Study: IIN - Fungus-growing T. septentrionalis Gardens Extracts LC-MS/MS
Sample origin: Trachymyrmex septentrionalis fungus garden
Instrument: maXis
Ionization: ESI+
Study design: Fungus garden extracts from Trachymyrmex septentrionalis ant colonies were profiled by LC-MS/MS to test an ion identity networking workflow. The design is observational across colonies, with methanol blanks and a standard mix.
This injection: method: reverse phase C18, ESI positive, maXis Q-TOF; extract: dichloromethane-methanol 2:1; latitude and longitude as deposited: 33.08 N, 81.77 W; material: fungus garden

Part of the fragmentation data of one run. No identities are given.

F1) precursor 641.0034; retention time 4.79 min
124.079 <1089>, 133.085 <715>, 135.084 <747>, 177.112 <662>, 245.166 <800>, 253.142 <768>, 283.170 <768>, 313.209 <694>, 347.966 <779>, 373.218 <864>, 431.215 <619>, 432.289 <619>, 452.982 <886>, 457.014 <854>, 476.816 <822>, 518.933 <928>, 538.037 <790>, 540.009 <1216>, 560.902 <950>, 562.037 <630>, 581.050 <704>, 582.025 <1185>, 583.934 <694>, 599.224 <928>, 600.121 <715>, 602.019 <10000>, 603.022 <1420>, 636.841 <683>

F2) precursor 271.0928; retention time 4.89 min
109.103 <1020>, 128.062 <1040>, 129.074 <1200>, 158.025 <810>, 183.174 <750>, 197.000 <660>, 203.054 <580>, 214.859 <630>, 233.168 <1300>, 240.231 <10000>, 240.753 <560>, 241.234 <1300>, 254.251 <1429>, 269.187 <740>

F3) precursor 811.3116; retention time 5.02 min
203.019 <950>, 301.079 <1179>, 305.045 <1255>, 311.138 <1216>, 312.934 <1236>, 323.013 <1350>, 409.172 <2720>, 425.139 <10000>, 426.135 <3252>, 427.129 <3972>, 427.204 <532>, 442.988 <894>, 458.159 <1426>, 460.794 <875>, 465.057 <1008>, 550.907 <1578>, 643.988 <627>, 650.882 <1216>, 695.937 <646>, 698.673 <912>, 710.602 <627>, 712.902 <912>, 715.161 <970>, 715.971 <1692>, 726.969 <798>, 753.007 <894>, 768.450 <912>, 769.063 <608>

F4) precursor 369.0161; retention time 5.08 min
100.967 <4355>, 106.034 <3621>, 121.102 <6812>, 165.976 <3987>, 166.999 <5522>, 171.042 <4355>, 188.008 <4172>, 211.964 <4846>, 227.928 <6440>, 228.976 <3804>, 229.915 <10000>, 243.946 <4602>, 249.977 <6748>, 250.904 <4417>, 267.201 <3743>, 268.976 <3496>, 287.940 <3865>, 318.959 <3804>, 323.038 <5400>, 327.968 <6382>, 333.948 <3865>, 341.943 <4968>, 367.203 <4233>

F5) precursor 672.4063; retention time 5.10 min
185.069 <1197>, 185.099 <10000>, 186.106 <2236>, 196.021 <961>, 213.130 <913>, 229.086 <1921>, 230.097 <2993>, 237.161 <1039>, 309.954 <1197>, 316.060 <1134>, 374.188 <961>, 414.970 <913>, 438.220 <1055>, 439.038 <1307>, 489.946 <945>, 560.045 <1292>, 602.052 <1449>, 603.014 <1260>, 605.007 <1165>, 621.753 <1055>, 623.992 <1591>, 624.045 <1481>, 626.393 <992>, 628.406 <3054>, 629.406 <1559>, 641.002 <1229>, 650.003 <961>, 672.405 <1401>

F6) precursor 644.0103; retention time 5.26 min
129.057 <1465>, 175.136 <1230>, 183.009 <1627>, 189.162 <850>, 220.889 <1682>, 221.090 <995>, 226.969 <1193>, 230.160 <1103>, 310.928 <1302>, 351.111 <1103>, 397.246 <1971>, 416.738 <1121>, 417.462 <1555>, 421.351 <2043>, 426.059 <1212>, 435.307 <1049>, 437.987 <1501>, 477.986 <922>, 533.287 <958>, 538.000 <1031>, 542.003 <1140>, 559.000 <705>, 598.998 <922>, 602.027 <2261>, 602.089 <1121>, 626.023 <651>, 640.007 <759>, 644.005 <10000>

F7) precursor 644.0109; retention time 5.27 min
189.123 <1312>, 205.032 <1768>, 228.967 <1083>, 256.909 <1273>, 256.999 <1483>, 282.848 <1368>, 331.203 <1483>, 336.954 <1350>, 381.773 <1064>, 408.705 <1559>, 475.973 <1064>, 485.141 <1083>, 485.877 <1501>, 506.747 <1179>, 510.973 <1273>, 515.936 <1216>, 551.564 <2111>, 599.883 <1825>, 602.022 <5972>, 603.014 <2339>, 606.250 <1464>, 617.954 <1635>, 620.962 <1083>, 622.056 <1616>, 626.365 <1141>, 637.279 <1844>, 639.960 <1293>, 644.011 <10000>

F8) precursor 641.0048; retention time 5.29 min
174.996 <1099>, 207.953 <1028>, 225.017 <1437>, 258.973 <1578>, 321.094 <1454>, 322.929 <1772>, 329.002 <1631>, 337.018 <1064>, 368.113 <1152>, 415.963 <1472>, 431.818 <1152>, 460.936 <1277>, 471.810 <1525>, 474.874 <1170>, 518.007 <1755>, 518.736 <1312>, 542.034 <1437>, 555.977 <1028>, 578.994 <1631>, 582.049 <2128>, 601.927 <1135>, 602.022 <10000>, 603.050 <1454>, 604.040 <1135>, 608.203 <1170>, 619.975 <1472>, 630.998 <1454>, 639.389 <1046>

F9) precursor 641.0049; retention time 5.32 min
111.080 <1854>, 199.022 <1989>, 213.008 <1224>, 219.170 <1109>, 267.977 <1109>, 276.145 <1567>, 288.959 <1931>, 310.983 <1357>, 337.999 <2676>, 340.819 <1224>, 409.183 <1530>, 429.349 <1567>, 436.982 <1567>, 452.024 <1109>, 460.278 <1052>, 530.994 <1931>, 540.006 <1147>, 541.011 <1415>, 545.034 <1224>, 561.000 <1625>, 594.992 <1071>, 599.009 <1109>, 602.023 <10000>, 603.036 <4895>, 604.027 <1587>, 609.273 <1567>, 638.030 <1052>, 641.000 <1224>

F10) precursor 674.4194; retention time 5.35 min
126.995 <628>, 168.078 <503>, 186.003 <561>, 186.061 <670>, 195.004 <611>, 201.090 <2445>, 244.075 <687>, 244.860 <561>, 245.034 <410>, 245.082 <10000>, 246.093 <1340>, 287.117 <536>, 311.060 <670>, 323.085 <511>, 331.208 <519>, 396.741 <402>, 409.241 <477>, 412.836 <377>, 418.839 <653>, 486.989 <787>, 491.413 <846>, 499.358 <352>, 540.017 <737>, 562.993 <435>, 589.892 <620>, 602.007 <586>, 633.049 <461>, 644.017 <519>

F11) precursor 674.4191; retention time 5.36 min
139.093 <962>, 142.015 <834>, 201.096 <1132>, 203.088 <735>, 245.082 <10000>, 246.084 <2489>, 299.977 <1287>, 304.958 <820>, 355.023 <1004>, 391.080 <976>, 463.191 <1118>, 480.005 <594>, 510.991 <396>, 519.993 <651>, 530.688 <962>, 540.023 <990>, 557.033 <919>, 564.612 <608>, 571.190 <905>, 572.903 <834>, 575.495 <594>, 582.040 <1075>, 589.013 <622>, 602.028 <707>, 603.049 <580>, 630.097 <467>, 637.155 <495>

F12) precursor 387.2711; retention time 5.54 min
142.082 <1382>, 150.135 <1447>, 175.012 <362>, 221.022 <1279>, 327.143 <1305>, 337.275 <892>, 342.158 <1085>, 387.272 <10000>

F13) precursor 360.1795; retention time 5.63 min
105.034 <5890>, 106.854 <1461>, 143.087 <3561>, 149.056 <10000>, 149.076 <3242>, 150.064 <8951>, 175.112 <3699>, 185.091 <2465>, 187.109 <3425>, 197.010 <3837>, 204.892 <2604>, 210.855 <2968>, 217.102 <1553>, 245.144 <3242>, 249.040 <2238>, 265.048 <3150>, 291.082 <3197>, 294.286 <3561>, 311.059 <2055>, 318.314 <1827>

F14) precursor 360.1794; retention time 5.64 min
105.033 <4456>, 145.100 <281>, 149.026 <586>, 149.059 <10000>, 150.057 <1274>, 163.071 <597>, 186.830 <574>, 191.035 <453>, 193.120 <379>, 197.012 <500>, 229.108 <597>, 259.206 <327>, 270.011 <367>, 270.956 <500>, 302.081 <218>, 304.173 <350>, 327.206 <362>, 342.142 <390>

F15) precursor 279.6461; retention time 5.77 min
95.086 <5337>, 125.002 <5815>, 127.047 <1793>, 131.047 <2629>, 135.005 <4583>, 143.105 <3506>, 147.039 <4382>, 150.123 <2629>, 154.948 <2032>, 161.010 <2788>, 175.139 <1992>, 181.032 <4502>, 182.004 <3347>, 184.071 <7969>, 188.981 <3108>, 192.954 <1992>, 198.966 <4104>, 206.904 <1992>, 208.979 <2710>, 218.114 <4023>, 221.035 <2830>, 232.879 <3545>, 238.932 <2668>, 239.083 <3186>, 240.104 <10000>, 244.022 <2191>, 246.106 <4382>, 271.149 <4182>

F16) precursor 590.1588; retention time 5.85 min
98.980 <1542>, 125.000 <2546>, 139.092 <2173>, 140.069 <3972>, 155.011 <1519>, 184.077 <2571>, 192.955 <1986>, 198.968 <1915>, 217.153 <2454>, 224.102 <3130>, 236.978 <1892>, 240.100 <7012>, 279.778 <2103>, 280.153 <10000>, 296.048 <1986>, 314.069 <1613>, 319.192 <1869>, 332.051 <2056>, 335.061 <1613>, 357.207 <2336>, 410.332 <1846>, 424.113 <2430>, 443.177 <1565>, 462.215 <1776>, 468.201 <1729>, 473.195 <2454>, 522.314 <1986>, 539.309 <1705>

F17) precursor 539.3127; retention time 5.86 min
95.085 <264>, 104.106 <4387>, 146.980 <1178>, 147.014 <283>, 163.012 <264>, 184.072 <275>, 192.958 <253>, 198.972 <242>, 231.056 <264>, 300.166 <269>, 313.292 <242>, 315.088 <244>, 319.195 <363>, 337.197 <492>, 337.269 <1600>, 341.656 <285>, 396.773 <272>, 455.197 <428>, 456.193 <272>, 473.197 <390>, 474.208 <511>, 483.246 <10000>, 484.242 <673>, 502.331 <1158>, 503.331 <277>, 509.775 <393>, 510.275 <802>, 539.311 <692>

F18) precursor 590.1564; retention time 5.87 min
138.088 <3264>, 178.050 <4102>, 184.020 <3599>, 184.072 <2803>, 200.108 <3557>, 203.974 <3765>, 217.099 <2720>, 226.944 <2343>, 240.097 <5483>, 258.990 <2678>, 263.225 <3599>, 280.147 <10000>, 281.977 <2510>, 288.240 <3809>, 290.062 <2930>, 329.206 <2761>, 337.175 <2844>, 341.206 <2803>, 363.217 <3096>, 456.193 <2595>, 456.812 <2844>, 466.977 <3137>, 473.221 <2761>, 489.948 <2175>, 500.006 <5146>, 507.235 <2343>, 556.264 <2803>, 587.446 <2092>

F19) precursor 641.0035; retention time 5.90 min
203.094 <2219>, 277.235 <1533>, 305.052 <1625>, 310.981 <1740>, 332.162 <1282>, 341.180 <1602>, 341.250 <1327>, 413.168 <1465>, 418.707 <1968>, 447.896 <1373>, 456.226 <1190>, 470.224 <1190>, 493.004 <1761>, 498.244 <1305>, 526.701 <595>, 541.057 <1373>, 563.041 <1121>, 590.277 <847>, 602.023 <10000>, 603.017 <2036>, 603.976 <870>, 631.014 <1465>, 641.001 <2106>

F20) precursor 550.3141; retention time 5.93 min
97.986 <840>, 108.087 <1488>, 116.070 <471>, 121.101 <1844>, 136.009 <1234>, 170.104 <878>, 181.153 <891>, 185.116 <980>, 190.162 <827>, 192.950 <1221>, 199.981 <1005>, 213.981 <827>, 219.208 <814>, 255.989 <623>, 266.970 <1005>, 272.987 <992>, 282.273 <598>, 335.271 <1488>, 337.275 <10000>, 338.279 <2976>, 361.228 <662>, 378.268 <649>, 425.902 <1107>, 449.203 <814>, 452.912 <382>, 455.181 <751>, 483.307 <623>

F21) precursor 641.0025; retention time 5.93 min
256.908 <2610>, 291.139 <3623>, 320.908 <2803>, 339.002 <5894>, 339.280 <2996>, 343.867 <3525>, 350.684 <3333>, 359.289 <2222>, 411.203 <2319>, 434.880 <1691>, 459.162 <3767>, 459.254 <1594>, 475.144 <1932>, 490.036 <1932>, 491.323 <3914>, 517.986 <2754>, 529.287 <2898>, 556.300 <3237>, 558.274 <2174>, 597.308 <2754>, 602.028 <10000>, 602.829 <2512>, 603.019 <4106>, 604.024 <2271>, 609.892 <3286>, 611.236 <1884>, 620.983 <1981>, 641.009 <5991>

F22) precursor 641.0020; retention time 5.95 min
181.125 <1398>, 231.089 <1896>, 256.922 <1682>, 321.121 <1256>, 339.297 <1588>, 371.924 <2157>, 372.040 <2037>, 446.288 <1208>, 459.230 <1398>, 476.800 <2465>, 481.033 <2133>, 488.233 <1304>, 497.028 <1114>, 537.224 <1541>, 542.209 <1635>, 558.011 <1351>, 561.334 <1422>, 568.163 <1138>, 571.291 <2133>, 575.044 <2251>, 582.014 <1279>, 602.027 <10000>, 603.025 <2891>, 604.314 <1185>, 619.978 <1611>, 638.396 <1422>, 639.265 <2795>, 641.000 <1967>

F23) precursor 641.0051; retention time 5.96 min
290.973 <644>, 300.980 <1259>, 309.856 <1273>, 313.285 <966>, 317.174 <893>, 326.937 <1201>, 329.992 <937>, 411.973 <834>, 419.500 <1288>, 429.740 <995>, 462.266 <878>, 471.355 <615>, 479.002 <937>, 497.162 <717>, 521.984 <1801>, 539.997 <556>, 558.901 <776>, 579.123 <922>, 581.206 <732>, 586.867 <1186>, 599.057 <966>, 601.953 <893>, 602.023 <10000>, 637.357 <1010>, 637.964 <1610>, 638.420 <600>, 639.267 <893>, 641.007 <1039>

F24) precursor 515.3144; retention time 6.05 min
97.062 <851>, 104.106 <3225>, 141.058 <634>, 146.983 <473>, 162.945 <473>, 162.967 <512>, 193.002 <461>, 210.901 <602>, 241.116 <557>, 295.187 <416>, 309.011 <486>, 313.281 <858>, 319.191 <442>, 347.014 <435>, 398.135 <345>, 423.031 <473>, 431.186 <448>, 432.183 <390>, 446.237 <761>, 456.236 <371>, 457.213 <499>, 459.247 <10000>, 460.271 <582>, 478.256 <518>, 478.331 <1209>, 478.473 <378>, 485.762 <691>, 499.609 <371>

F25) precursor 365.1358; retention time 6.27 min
110.973 <562>, 149.093 <493>, 186.870 <410>, 240.142 <743>, 243.100 <1168>, 284.296 <637>, 284.863 <577>, 306.978 <743>, 319.209 <743>, 323.223 <410>, 330.324 <417>, 334.057 <675>, 341.236 <562>, 344.160 <235>, 365.140 <10000>

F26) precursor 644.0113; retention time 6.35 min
127.988 <1495>, 155.083 <2397>, 257.004 <2172>, 258.867 <1311>, 304.019 <1229>, 322.050 <1373>, 337.198 <1598>, 352.989 <1271>, 354.152 <1066>, 377.027 <1578>, 395.217 <1086>, 405.453 <1066>, 433.288 <1763>, 446.303 <1311>, 457.995 <1107>, 469.718 <1332>, 519.010 <1147>, 532.200 <1332>, 536.200 <1188>, 536.257 <1107>, 540.019 <2090>, 555.164 <1107>, 577.997 <1660>, 583.298 <1271>, 602.024 <5698>, 602.119 <1188>, 622.038 <1271>, 644.011 <10000>

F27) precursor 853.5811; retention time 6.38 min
118.003 <1020>, 145.064 <1599>, 166.087 <781>, 183.135 <1008>, 283.016 <1587>, 321.909 <932>, 352.907 <1146>, 429.096 <781>, 437.288 <668>, 460.163 <680>, 502.319 <932>, 548.145 <957>, 564.925 <567>, 579.225 <605>, 591.509 <554>, 601.018 <706>, 655.005 <1046>, 677.963 <945>, 692.232 <668>, 693.337 <806>, 695.981 <718>, 736.912 <1209>, 745.381 <680>, 753.255 <856>, 806.894 <970>, 808.302 <856>, 816.278 <642>, 853.581 <10000>

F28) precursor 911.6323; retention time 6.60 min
174.099 <1141>, 204.088 <1252>, 274.975 <1394>, 312.026 <1157>, 341.240 <1141>, 372.658 <1220>, 487.297 <1014>, 557.792 <634>, 589.314 <967>, 596.857 <1141>, 623.844 <1030>, 629.351 <634>, 660.899 <951>, 664.997 <634>, 678.377 <983>, 684.993 <729>, 720.878 <824>, 740.442 <872>, 751.346 <824>, 753.867 <1569>, 766.557 <713>, 796.352 <697>, 802.540 <634>, 827.082 <666>, 855.127 <729>, 868.011 <634>, 876.102 <1078>, 911.630 <10000>

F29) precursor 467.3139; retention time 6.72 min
153.089 <723>, 166.131 <644>, 203.099 <538>, 232.112 <379>, 233.142 <414>, 269.147 <617>, 285.254 <626>, 291.279 <1111>, 319.153 <793>, 331.166 <670>, 333.975 <670>, 341.173 <238>, 345.233 <564>, 348.167 <335>, 357.167 <494>, 360.710 <573>, 363.158 <670>, 375.186 <450>, 379.290 <706>, 385.158 <300>, 386.977 <397>, 403.162 <1428>, 414.333 <265>, 464.310 <1438>, 467.314 <10000>

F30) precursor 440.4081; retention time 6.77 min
96.104 <925>, 102.092 <1366>, 157.152 <868>, 166.140 <1195>, 182.949 <939>, 215.137 <953>, 228.158 <1337>, 239.234 <1266>, 244.110 <740>, 283.260 <5493>, 284.269 <1792>, 299.197 <484>, 300.290 <3528>, 302.238 <1366>, 320.239 <1124>, 340.321 <10000>, 340.955 <469>, 341.328 <1366>, 358.160 <583>, 359.143 <939>, 368.328 <825>, 369.175 <754>, 383.213 <754>, 384.347 <754>, 385.345 <512>, 417.978 <1180>, 420.358 <1180>

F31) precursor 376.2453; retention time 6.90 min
107.083 <779>, 136.115 <4927>, 149.065 <1539>, 150.136 <1504>, 155.102 <1340>, 162.953 <1014>, 165.109 <1740>, 165.135 <1250>, 204.102 <2627>, 205.113 <1902>, 255.997 <924>, 264.124 <2264>, 299.133 <1287>, 310.133 <942>, 311.299 <724>, 313.220 <1250>, 315.027 <1648>, 316.222 <1793>, 317.241 <887>, 322.806 <1250>, 331.210 <1631>, 355.224 <688>, 376.241 <10000>

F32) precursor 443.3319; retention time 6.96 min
146.110 <1464>, 156.064 <927>, 157.106 <671>, 169.048 <1024>, 173.092 <390>, 185.131 <1000>, 191.104 <646>, 195.966 <671>, 229.089 <768>, 246.945 <1122>, 256.086 <963>, 285.147 <1000>, 288.280 <1183>, 326.218 <1073>, 341.172 <891>, 368.314 <817>, 383.253 <878>, 443.334 <10000>

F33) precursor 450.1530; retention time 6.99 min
107.048 <1028>, 115.072 <965>, 117.066 <1328>, 135.080 <10000>, 136.081 <1128>, 159.113 <2018>, 161.132 <1028>, 166.052 <1078>, 193.145 <677>, 220.138 <689>, 227.152 <739>, 260.025 <940>, 268.149 <827>, 300.047 <1354>, 316.076 <1842>, 317.074 <639>, 337.160 <802>, 337.196 <1078>, 341.248 <802>, 350.221 <902>, 367.145 <764>, 375.167 <727>, 393.218 <827>, 394.086 <865>, 395.093 <915>, 425.915 <476>, 443.676 <827>, 450.156 <902>

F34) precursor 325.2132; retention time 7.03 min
136.118 <513>, 169.991 <1521>, 176.124 <1103>, 213.101 <1674>, 244.172 <1654>, 262.041 <1445>, 267.188 <1064>, 299.960 <931>, 325.215 <10000>

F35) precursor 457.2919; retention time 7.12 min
119.078 <458>, 140.067 <611>, 141.971 <571>, 161.092 <571>, 173.131 <637>, 177.091 <372>, 177.159 <916>, 187.120 <332>, 191.101 <498>, 203.138 <372>, 208.211 <611>, 215.142 <651>, 232.143 <405>, 292.201 <525>, 303.216 <505>, 311.192 <385>, 315.239 <405>, 328.101 <432>, 334.926 <332>, 354.332 <405>, 359.178 <465>, 359.298 <452>, 377.205 <505>, 389.261 <425>, 391.231 <478>, 395.193 <425>, 455.339 <690>, 457.298 <10000>

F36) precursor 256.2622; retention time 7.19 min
102.089 <5334>, 114.983 <6788>, 123.154 <5576>, 133.102 <10000>, 144.141 <6423>, 152.929 <2909>, 156.140 <4849>, 159.119 <4483>, 172.173 <6725>, 187.153 <3090>, 199.136 <5394>, 200.198 <4483>, 201.162 <2788>, 211.090 <3273>, 220.217 <3756>, 229.061 <4483>

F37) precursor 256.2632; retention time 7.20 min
102.090 <1716>, 109.104 <1384>, 133.103 <1373>, 159.155 <720>, 171.113 <1063>, 175.134 <631>, 216.125 <764>, 256.266 <10000>

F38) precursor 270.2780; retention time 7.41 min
143.091 <1499>, 144.136 <1865>, 160.105 <1279>, 213.129 <1115>, 270.276 <10000>

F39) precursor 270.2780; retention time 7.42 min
102.084 <9503>, 133.098 <6832>, 155.080 <10000>, 181.078 <7720>, 189.158 <8317>, 211.156 <6634>, 215.102 <7130>, 225.082 <5941>, 239.174 <8317>, 246.083 <2772>, 252.265 <6037>

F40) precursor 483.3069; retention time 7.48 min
197.076 <820>, 225.035 <873>, 247.211 <793>, 289.105 <767>, 296.140 <1296>, 314.805 <900>, 337.238 <529>, 340.198 <833>, 340.323 <728>, 346.822 <939>, 353.307 <793>, 355.217 <1376>, 357.236 <6084>, 357.303 <807>, 358.236 <1270>, 371.807 <648>, 410.284 <781>, 418.206 <1164>, 426.838 <807>, 466.343 <1310>, 472.169 <635>, 480.797 <357>, 481.140 <688>, 481.335 <900>, 483.305 <10000>

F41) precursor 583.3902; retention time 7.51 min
137.131 <485>, 168.965 <455>, 175.133 <382>, 193.196 <357>, 216.917 <264>, 237.111 <333>, 242.075 <397>, 257.183 <220>, 272.009 <274>, 313.192 <343>, 331.209 <348>, 389.255 <343>, 405.818 <279>, 446.274 <299>, 447.242 <245>, 447.299 <891>, 488.324 <421>, 504.355 <289>, 505.328 <269>, 506.351 <406>, 554.173 <264>, 558.015 <872>, 562.356 <490>, 562.391 <304>, 563.377 <299>, 580.395 <264>, 581.319 <460>, 583.393 <10000>

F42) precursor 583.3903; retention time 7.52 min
118.091 <579>, 152.080 <674>, 175.139 <1025>, 203.176 <693>, 237.034 <778>, 255.148 <740>, 259.241 <712>, 280.251 <664>, 284.111 <607>, 331.206 <883>, 342.985 <645>, 366.340 <635>, 381.870 <835>, 401.087 <588>, 411.239 <598>, 425.310 <550>, 434.382 <531>, 435.089 <806>, 503.280 <835>, 505.338 <1537>, 526.986 <768>, 547.380 <474>, 553.532 <617>, 558.038 <645>, 580.381 <607>, 581.377 <1310>, 581.487 <683>, 583.396 <10000>

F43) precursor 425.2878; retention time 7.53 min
105.069 <1179>, 107.085 <1039>, 151.072 <1039>, 169.179 <963>, 171.113 <950>, 179.175 <1204>, 184.074 <1255>, 186.136 <950>, 187.105 <1052>, 195.061 <1052>, 205.159 <1382>, 213.141 <1014>, 215.164 <950>, 237.163 <1027>, 239.181 <1964>, 240.170 <1052>, 241.162 <950>, 265.156 <1216>, 267.163 <1293>, 287.156 <950>, 314.231 <963>, 324.234 <1039>, 337.046 <1166>, 344.078 <1001>, 353.336 <1483>, 423.265 <1154>, 423.329 <963>, 425.288 <10000>

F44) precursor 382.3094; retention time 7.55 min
95.082 <679>, 117.069 <1049>, 131.082 <1410>, 133.098 <997>, 134.102 <877>, 155.061 <791>, 159.081 <851>, 159.112 <1290>, 173.131 <1263>, 197.134 <602>, 221.041 <662>, 223.145 <679>, 225.165 <585>, 251.000 <576>, 285.162 <352>, 287.159 <421>, 300.230 <1935>, 301.223 <800>, 325.214 <482>, 382.306 <10000>

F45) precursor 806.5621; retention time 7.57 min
141.093 <1664>, 146.982 <10000>, 198.864 <1565>, 204.091 <2139>, 208.001 <3049>, 209.999 <1782>, 239.234 <1426>, 265.236 <1881>, 421.141 <1565>, 441.224 <1565>, 585.859 <1842>, 600.536 <1782>, 601.514 <1821>, 602.508 <1842>, 602.571 <1287>, 621.425 <1743>, 621.488 <1921>, 622.493 <1743>, 623.498 <4316>, 624.498 <3665>, 627.508 <1703>, 747.485 <3069>, 747.562 <1624>, 748.491 <3623>, 803.546 <1941>, 803.588 <2040>, 804.549 <3486>, 806.567 <4653>

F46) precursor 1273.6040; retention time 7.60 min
581.241 <2542>, 582.246 <544>, 637.301 <10000>, 638.304 <3506>, 639.309 <783>

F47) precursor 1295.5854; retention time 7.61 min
294.128 <1087>, 496.289 <827>, 520.344 <838>, 523.488 <793>, 566.136 <679>, 622.045 <1279>, 637.295 <827>, 638.224 <1087>, 638.306 <2412>, 639.300 <736>, 657.394 <679>, 659.222 <1461>, 659.287 <10000>, 660.231 <1292>, 660.284 <5347>, 661.297 <1019>, 662.278 <827>, 663.841 <838>, 677.313 <759>, 756.062 <668>, 780.573 <691>, 804.535 <793>, 828.540 <827>, 836.502 <793>, 893.502 <883>, 977.467 <702>, 1293.678 <861>, 1295.567 <1552>

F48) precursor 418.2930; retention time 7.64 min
105.071 <1722>, 119.049 <1315>, 147.111 <1919>, 149.095 <1088>, 164.014 <1148>, 166.984 <922>, 169.099 <725>, 173.811 <453>, 175.108 <1133>, 187.064 <801>, 195.074 <695>, 278.073 <936>, 286.040 <1405>, 306.151 <1178>, 306.168 <1238>, 306.997 <559>, 308.083 <1133>, 317.092 <665>, 332.147 <1072>, 342.243 <936>, 361.219 <891>, 362.077 <846>, 418.292 <10000>

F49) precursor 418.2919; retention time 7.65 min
108.103 <1460>, 119.044 <1184>, 123.121 <698>, 157.097 <869>, 169.099 <1434>, 243.078 <947>, 244.140 <881>, 253.157 <921>, 277.017 <869>, 287.035 <645>, 306.159 <2026>, 306.184 <1066>, 307.164 <816>, 307.208 <1053>, 308.172 <1224>, 334.169 <987>, 339.141 <947>, 342.099 <1105>, 351.167 <816>, 364.086 <816>, 373.332 <869>, 416.205 <763>, 416.392 <829>, 418.292 <10000>

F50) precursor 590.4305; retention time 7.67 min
128.954 <2601>, 157.127 <3291>, 184.073 <2066>, 185.083 <1785>, 216.138 <2346>, 229.929 <2473>, 234.144 <3621>, 235.143 <2245>, 252.186 <1632>, 253.143 <4234>, 275.205 <1582>, 281.160 <3060>, 287.143 <1428>, 288.129 <1709>, 293.211 <1454>, 300.289 <2422>, 305.177 <1326>, 309.219 <1684>, 345.169 <1887>, 361.252 <1504>, 419.208 <2397>, 478.137 <1709>, 530.339 <10000>, 531.346 <2014>, 551.301 <1377>, 558.072 <1582>, 566.134 <1556>, 582.170 <2422>

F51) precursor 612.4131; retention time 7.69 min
109.064 <351>, 140.069 <437>, 177.126 <412>, 237.127 <176>, 253.191 <246>, 266.875 <341>, 280.163 <452>, 283.251 <176>, 284.281 <266>, 313.210 <452>, 340.179 <387>, 358.220 <271>, 372.244 <281>, 388.248 <266>, 425.034 <236>, 442.287 <246>, 448.281 <447>, 470.348 <387>, 488.335 <331>, 496.301 <266>, 528.371 <276>, 559.479 <296>, 573.342 <251>, 576.240 <281>, 578.481 <406>, 609.404 <226>, 610.476 <326>, 612.417 <10000>
